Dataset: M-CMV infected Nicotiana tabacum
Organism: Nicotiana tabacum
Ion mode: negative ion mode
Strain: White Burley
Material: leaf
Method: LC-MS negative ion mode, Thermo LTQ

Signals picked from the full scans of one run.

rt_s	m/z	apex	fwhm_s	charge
303	679.1	7.3e2	3	-
303	471.3	6.7e2	6	-
303	394.6	6.4e2	3	-
303	446.5	6.3e2	4	-
303	873.3	6.3e2	2	-
303	698.0	6.1e2	4	-
303	822.5	5.8e2	5	-
303	710.6	5.7e2	4	-
303	280.3	2.5e3	3	-
303	651.5	1.4e3	7	-
303	629.5	1.2e3	3	-
303	627.4	1.0e3	11	-
303	594.3	9.0e2	5	-
303	410.3	7.9e2	8	-
304	523.3	2.5e3	2	1
304	915.5	1.5e3	3	-
304	398.6	1.1e3	4	-
304	247.2	1.0e3	6	-
304	372.5	9.5e2	5	-
304	484.6	8.8e2	6	-
304	554.3	6.9e2	3	-
304	561.5	6.5e2	8	-
304	909.4	5.7e2	4	-
304	591.3	5.6e2	4	-
304	399.3	4.1e3	2	-
304	401.2	1.9e3	6	-
304	929.7	1.6e3	4	-
304	409.3	8.3e2	4	-
304	709.5	7.7e2	14	-
304	687.2	7.0e2	6	-
304	414.3	6.9e2	4	-
304	951.3	6.3e2	6	-
304	896.4	6.3e2	6	-
304	412.3	6.3e2	13	-
304	566.3	5.4e2	8	-
305	483.1	3.8e3	2	1
305	531.2	1.4e3	3	-
305	482.4	1.1e3	3	-
305	628.5	8.2e2	6	-
305	258.2	7.9e2	4	-
